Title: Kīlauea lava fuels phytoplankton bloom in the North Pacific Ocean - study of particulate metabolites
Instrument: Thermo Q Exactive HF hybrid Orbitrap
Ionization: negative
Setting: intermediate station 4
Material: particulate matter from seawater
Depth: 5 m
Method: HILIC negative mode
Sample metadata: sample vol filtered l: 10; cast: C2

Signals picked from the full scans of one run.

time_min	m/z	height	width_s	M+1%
17.27	138.9134	6.1e4	6	-
17.30	214.0803	2.6e5	88	-
17.30	60.9474	1.6e5	16	-
17.30	61.0359	1.3e5	5	-
17.32	155.9996	1.7e5	230	-
17.33	60.9738	1.3e5	16	-
17.33	133.0173	9.3e4	72	-
17.33	218.9698	7.1e4	14	-
17.35	165.0187	2.7e5	9	-
17.35	60.9669	1.8e5	24	-
17.35	117.0183	7.6e4	8	-
17.37	121.0285	2.4e5	27	-
17.37	161.9793	1.0e5	14	-
17.37	138.0188	8.3e4	9	-
17.37	120.9538	6.3e4	5	-
17.40	61.0090	1.1e5	22	-
17.41	140.9647	1.0e5	199	-
17.41	268.8988	6.9e4	11	-
17.43	171.1384	1.3e5	21	-
17.43	238.9127	8.4e4	11	-
17.43	138.9368	8.4e4	15	-
17.43	256.2366	7.5e4	14	-
17.43	212.8726	6.4e4	7	-
17.44	118.9259	2.5e5	12	-
17.44	143.9148	2.0e5	20	-
17.44	60.9744	1.4e5	9	-
17.44	270.0659	9.8e4	9	-
17.44	192.9109	7.7e4	13	-
17.46	136.8908	1.6e5	11	-
17.46	216.8535	1.0e5	5	-
17.46	135.9817	9.0e4	16	-
17.46	100.9249	7.0e4	9	-
17.47	98.9657	1.4e5	14	-
17.47	316.8907	1.2e5	13	-
17.49	283.6296	8.4e4	151	-
17.49	196.9035	5.9e4	5	-
17.50	227.7369	1.3e5	14	-
17.50	61.0100	1.2e5	11	-
17.50	211.2817	8.2e4	10	-
17.52	83.0239	3.5e5	9	-
17.52	109.0397	3.1e5	6	-
17.52	195.9055	1.9e5	14	-
17.52	145.0511	9.6e4	10	-
17.55	199.1699	6.9e4	25	-
17.58	138.9135	7.6e4	7	-
17.60	98.9656	1.3e5	9	-
17.60	193.9730	7.6e4	18	-
17.63	60.9741	1.0e5	7	-
17.63	129.0547	6.8e4	17	-
17.64	60.8694	2.8e5	7	-
17.64	61.0269	2.2e5	17	-
17.64	60.9474	1.7e5	7	-
17.66	96.9764	6.9e4	12	-
17.67	256.2366	6.6e4	16	-
17.69	132.0557	1.3e5	17	-
17.69	112.9846	8.0e4	5	-
17.70	60.9786	9.5e4	14	-
17.72	228.0701	1.2e5	41	-
17.72	89.0232	7.6e4	11	-
17.72	109.9410	7.4e4	18	-
17.73	98.0236	7.7e4	20	-
17.77	112.9362	3.3e5	10	-
17.78	61.0094	1.1e5	10	-
17.78	134.9596	8.3e4	39	-
17.80	60.9572	1.6e5	13	-
17.83	107.0352	3.7e5	4	-
17.83	91.0290	1.5e5	15	-
17.84	227.7372	1.3e5	14	-
17.84	131.0816	1.1e5	17	-
17.84	256.2365	1.0e5	5	-
17.86	60.9566	2.1e5	34	-
17.89	173.1038	2.6e5	18	-
17.89	60.9667	1.5e5	21	-
17.89	214.8326	9.7e4	21	-
17.90	161.9793	7.3e4	14	-
17.93	60.8694	3.7e5	8	-
18.00	162.9761	1.2e5	48	-
18.01	60.9571	1.5e5	6	-
18.06	109.9410	7.3e4	10	-
18.06	172.9761	5.5e4	12	-
18.07	227.7346	1.3e5	39	-
18.07	184.9375	8.1e4	9	-
18.09	60.9665	1.8e5	22	-
18.09	61.0095	1.1e5	23	-
18.09	61.0046	8.9e4	7	-
18.12	107.0352	3.1e5	3	-
18.12	91.0290	1.1e5	10	-
18.12	98.0236	1.0e5	19	-
18.13	250.9227	9.4e4	23	-
18.13	112.9845	8.6e4	14	-
18.15	60.9474	1.5e5	6	-
18.15	98.9548	9.2e4	31	-
18.16	60.8694	3.6e5	11	-
18.16	107.9331	1.1e5	12	-
18.16	233.1546	7.4e4	9	-
18.20	134.9597	8.6e4	13	-
18.20	234.9475	6.5e4	14	-
18.21	143.9148	7.4e4	13	-
18.23	218.9697	9.3e4	12	-
18.26	61.0269	2.1e5	23	-
18.29	227.7325	9.4e4	13	-
18.30	61.0169	2.6e5	7	-
18.30	214.8325	9.0e4	6	-
18.32	60.9474	1.6e5	11	-
18.33	98.9657	1.1e5	59	-
18.33	212.8344	9.2e4	47	-
18.33	560.8768	7.1e4	10	-
18.35	227.7372	1.3e5	24	-
18.35	135.9817	9.0e4	70	-
18.35	138.9135	7.9e4	40	-
18.35	161.9793	7.0e4	17	-
18.35	184.9374	6.5e4	15	-
18.38	162.9760	7.1e4	7	-
18.40	165.0187	5.7e4	14	-
18.40	138.0188	5.0e4	9	-
18.43	60.9741	1.2e5	6	-
18.43	96.9763	6.9e4	7	-
18.43	139.9371	4.9e4	9	-
18.44	60.8694	3.5e5	5	-
18.46	133.0173	1.2e5	33	-
18.46	214.8324	1.0e5	14	-
18.47	192.9719	2.2e5	223	-
18.47	61.0268	2.0e5	21	-
18.49	91.0290	2.3e5	4	-
18.49	98.0236	9.4e4	12	-
18.49	81.0446	8.0e4	6	-
18.49	112.9845	7.1e4	10	-
18.49	89.0232	6.9e4	13	-
18.55	264.9433	1.2e5	9	-
18.55	87.0075	7.1e4	8	-
18.58	125.8991	3.6e5	98	-
18.59	61.0170	2.7e5	7	-
18.59	199.1699	7.1e4	16	-
18.61	60.9669	1.6e5	6	-
18.61	250.9234	5.2e4	9	-
18.63	227.7331	1.2e5	20	-
18.64	61.0095	1.3e5	39	-
18.64	218.9697	8.1e4	26	-
18.66	283.6296	8.7e4	151	-
18.67	109.0397	3.5e5	8	-
18.67	60.9736	9.9e4	10	-
18.69	61.0270	1.9e5	26	-
18.69	61.0359	1.5e5	60	-
18.72	138.0188	6.2e4	10	-
18.73	91.0290	2.4e5	4	-
18.73	145.0511	2.1e5	17	-
18.73	134.0351	1.6e5	14	-
18.73	130.0402	1.4e5	7	-
18.75	363.8711	9.0e4	25	-
18.76	60.9670	1.5e5	16	-
18.76	355.8711	9.0e4	6	-
18.76	89.0233	8.7e4	6	-
18.76	199.1699	8.1e4	16	-
18.76	94.9559	7.1e4	6	-
18.78	60.9475	1.9e5	14	-
18.81	68.0129	1.4e5	13	-
18.81	184.9374	1.1e5	18	-
18.81	98.9547	8.1e4	8	-
18.83	165.0187	5.0e4	9	-
18.84	227.7363	1.1e5	7	-
18.86	60.8695	3.6e5	14	-
18.90	158.9246	1.7e5	13	-
18.90	138.9313	7.0e4	9	-
18.92	148.1123	6.7e4	11	-
18.95	132.0557	2.2e5	11	-
18.95	121.0509	1.7e5	8	-
18.95	120.0557	1.4e5	7	-
18.95	227.7329	1.2e5	17	-
18.95	163.0618	1.2e5	11	-
18.95	171.0667	1.2e5	6	-
18.95	148.0508	1.2e5	6	-
18.96	214.0799	2.9e5	50	-
18.96	118.9411	1.3e5	13	-
18.96	60.9668	1.3e5	15	-
18.96	162.9761	9.1e4	29	-
18.96	105.0447	8.4e4	7	-
18.98	98.0236	9.3e4	26	-
18.99	61.0269	2.1e5	18	-
19.01	60.9793	1.2e5	33	-
19.01	78.9579	9.3e4	15	-
19.01	117.0186	6.5e4	6	-
19.03	60.9737	1.2e5	27	-
19.03	214.8326	9.9e4	16	-
19.03	256.2364	9.7e4	17	-
19.03	283.6374	9.5e4	380	-
19.04	134.9597	9.8e4	42	-
19.06	95.9790	1.1e5	44	-
19.07	250.9227	7.5e4	6	-
19.09	227.7369	1.2e5	22	-
19.09	326.8756	9.3e4	23	-
19.09	129.0547	7.7e4	19	-
19.09	218.9698	6.2e4	7	-
19.09	156.9959	5.6e4	6	-
19.10	224.8775	8.4e4	13	-
19.12	107.0352	2.8e5	9	-
19.16	60.9745	1.3e5	31	-
19.16	61.0102	9.2e4	6	-
19.16	129.0911	9.1e4	44	-
19.16	138.9135	6.6e4	11	-
19.18	60.8695	3.6e5	11	-
19.18	346.8723	3.4e5	214	-
19.19	214.0814	2.3e5	15	-
19.19	61.0271	2.0e5	18	-
19.19	234.9473	6.9e4	17	-
19.24	61.0094	9.0e4	20	-
19.24	157.0117	7.1e4	11	-
19.26	60.8694	2.9e5	4	-
19.27	61.0032	1.9e5	12	-
19.30	109.0397	2.3e5	12	-
19.30	145.0511	1.1e5	6	-
19.32	213.0736	2.8e5	5	-
19.32	60.9743	1.0e5	9	-
19.32	143.9149	7.4e4	5	-
19.33	87.0076	1.1e5	18	-
19.33	135.9817	8.0e4	54	-
19.33	112.9845	6.7e4	10	-
19.36	211.2819	6.2e4	4	-
19.38	61.0029	1.9e5	11	-
19.39	61.0095	1.3e5	14	-
19.41	61.0042	1.0e5	16	-
19.42	60.9739	1.2e5	31	-
19.44	214.0803	2.4e5	40	-
19.44	116.9334	2.2e5	185	-
19.44	61.0270	2.1e5	10	-
19.44	91.0290	1.7e5	18	-
19.44	139.9372	8.1e4	18	-
19.47	120.0557	1.1e5	6	-
19.49	117.0183	6.2e4	8	-
19.50	163.0618	1.4e5	7	-
19.50	121.0510	1.2e5	9	-
19.50	145.0511	1.2e5	6	-
19.52	143.9148	8.6e4	10	-
19.52	228.9272	7.3e4	14	-
19.53	227.7366	1.2e5	11	-
19.56	114.9352	3.6e5	9	-
19.56	138.0188	8.6e4	15	-
19.56	129.0547	8.2e4	14	-
19.56	356.8699	7.2e4	9	-
19.56	363.8708	7.0e4	13	-
19.56	212.8725	5.4e4	6	-
19.59	136.9392	9.3e4	28	-
19.61	98.9657	1.1e5	30	-
19.61	318.8585	9.9e4	15	-
19.61	161.9794	7.4e4	10	-
19.61	348.9126	7.1e4	7	-
19.61	560.8762	6.1e4	6	-
19.64	112.9846	8.5e4	18	-
19.65	61.0093	1.1e5	33	-
19.65	60.9667	1.1e5	16	-
19.67	227.7332	1.4e5	21	-
19.70	60.8694	3.0e5	6	-
19.72	165.0186	5.8e4	9	-
19.72	350.8682	5.0e4	7	-
19.73	60.9671	1.7e5	10	-
19.73	212.8345	1.1e5	28	-
19.73	95.9791	9.4e4	26	-
19.73	224.8776	8.2e4	5	-
19.75	125.8991	3.0e5	154	-
19.76	172.9763	5.7e4	15	-
19.78	60.9570	1.6e5	6	-
19.78	148.1122	7.8e4	11	-
19.79	214.8324	1.3e5	12	-
19.82	92.0243	1.3e5	13	-
19.84	199.1699	7.7e4	9	-
19.86	348.8700	2.3e5	57	-
19.86	162.9761	8.1e4	49	-
19.86	320.8863	7.3e4	7	-
19.86	218.9697	6.6e4	12	-
19.90	60.9825	3.5e5	5	-
19.90	61.0359	1.6e5	26	-
19.90	193.9728	6.6e4	22	-
19.92	63.9995	1.2e5	10	-
19.93	157.0150	3.5e5	271	-
19.93	60.9570	1.8e5	21	-
19.93	118.0401	1.5e5	4	-
19.93	109.9410	1.3e5	86	-
19.93	122.0350	1.2e5	19	-
19.93	99.9247	1.1e5	31	-
19.93	129.0547	7.9e4	18	-
19.95	60.8695	3.3e5	7	-
19.95	82.0399	8.6e4	8	-
19.96	214.8327	8.6e4	6	-
19.98	60.9738	1.2e5	16	-
19.98	61.0092	1.1e5	14	-
19.99	138.0189	8.5e4	10	-
20.01	214.0804	2.5e5	75	-
20.01	61.0101	1.1e5	20	-
20.01	157.0117	6.4e4	6	-
20.02	135.9818	1.1e5	20	-
20.02	161.9793	7.5e4	25	-
20.04	60.9791	9.2e4	6	-
20.04	98.9656	9.1e4	22	-
20.04	112.9846	7.5e4	29	-
20.05	94.9631	1.6e5	85	-
20.05	348.8815	6.5e4	7	-
20.07	60.8694	3.1e5	7	-
20.07	172.9763	8.5e4	20	-
20.08	60.9665	1.6e5	30	-
20.13	61.0270	2.1e5	45	-
20.13	263.9120	1.2e5	10	-
20.15	132.0558	3.1e5	6	-
20.15	68.0129	2.0e5	12	-
20.15	105.0447	1.0e5	17	-
20.15	194.9054	9.8e4	28	-
20.15	111.0189	8.8e4	6	-
20.15	250.9226	7.8e4	11	-
20.16	60.9565	2.1e5	36	-
20.16	134.9596	5.8e4	8	-
20.18	214.8324	9.6e4	33	-
20.19	60.9745	1.4e5	26	-
20.19	237.1246	8.5e4	28	-
20.21	60.8694	3.6e5	10	-
20.21	256.2365	7.7e4	11	-
20.21	148.1123	5.6e4	7	-
20.25	176.9562	2.6e5	101	-
20.25	121.0509	1.1e5	6	-
20.25	90.0086	1.0e5	6	-
20.27	208.9496	1.6e5	74	-
20.27	145.0511	1.4e5	6	-
20.27	148.0508	1.4e5	6	-
20.27	60.9798	1.3e5	16	-
20.27	108.0194	1.2e5	6	-
20.27	95.0239	1.0e5	6	-
20.28	139.9372	7.2e4	8	-
20.32	134.0350	1.2e5	15	-
20.32	227.7321	1.2e5	4	-
20.32	98.9657	8.1e4	6	-
20.32	138.0187	6.9e4	15	-
20.33	120.0557	8.5e4	12	-
20.33	212.8726	5.9e4	7	-
20.35	174.9405	1.5e5	59	-
20.35	249.9707	1.0e5	20	-
20.35	134.9597	7.1e4	6	-
20.36	95.9791	7.8e4	22	-
20.38	60.8694	3.6e5	4	-
20.38	222.9299	1.8e5	81	-
20.39	103.9884	2.1e5	17	-
20.41	60.9738	1.2e5	7	-
20.42	60.9783	8.7e4	10	-
20.45	65.0132	2.4e5	6	-
20.45	145.0512	2.1e5	5	-
20.45	156.9424	6.1e4	20	-
20.47	60.9569	1.9e5	12	-
20.47	150.9586	1.8e5	239	-
20.48	104.9852	1.8e5	73	-
20.50	227.7343	1.5e5	51	-
20.50	129.0547	9.4e4	27	-
20.52	60.9752	1.4e5	10	-
20.52	107.9331	1.2e5	84	-
20.52	218.9696	7.3e4	10	-
20.52	234.9474	7.3e4	31	-
20.53	190.9183	1.6e5	69	-
20.56	321.8854	5.9e4	9	-
20.58	160.9785	2.8e5	248	-
20.58	237.1246	8.0e4	9	-
20.58	256.2364	6.4e4	5	-
20.59	136.0507	3.5e5	4	-
20.59	122.0349	3.0e5	4	-
20.59	163.0618	3.0e5	4	-
20.59	82.0287	2.9e5	7	-
20.59	95.0239	2.8e5	6	-
20.59	134.0350	2.6e5	6	-
20.59	121.0510	2.5e5	8	-
20.59	150.0666	2.1e5	4	-
20.59	98.0237	1.9e5	5	-
20.59	118.0401	1.8e5	11	-
20.59	81.0446	1.7e5	18	-
20.59	86.0236	1.7e5	4	-
20.59	99.9247	8.5e4	9	-
20.59	134.9596	6.0e4	12	-
20.61	91.0210	1.8e5	93	-
20.62	191.9753	2.0e5	116	-
20.64	60.9474	1.7e5	19	-
20.65	120.0557	2.5e5	8	-
20.65	105.0447	2.0e5	12	-
20.67	61.0359	1.8e5	27	-
20.67	138.9135	9.3e4	18	-
20.68	131.0354	2.9e5	11	-
20.68	130.0402	2.1e5	9	-
20.68	159.0669	1.1e5	9	-
20.68	123.0554	9.2e4	12	-
20.68	87.0076	8.5e4	38	-
20.70	320.8861	1.1e5	7	-
20.70	60.9740	1.0e5	5	-
20.72	138.0187	7.1e4	17	-
20.73	270.0661	9.3e4	65	-
20.75	139.9372	8.9e4	20	-
20.76	92.0494	2.0e5	33	-
20.78	60.9742	9.0e4	11	-
20.78	283.6297	8.5e4	20	-
20.79	61.1149	3.4e5	6	-
20.79	118.9653	3.1e5	136	-
20.79	129.0547	8.5e4	12	-
20.82	256.2367	5.4e4	6	-
20.84	60.9668	1.6e5	20	-
20.84	207.9530	1.6e5	20	-
20.85	60.8694	3.3e5	4	-
20.85	91.0290	2.6e5	11	-
20.85	134.0351	1.8e5	7	-
20.85	95.0240	1.1e5	7	-
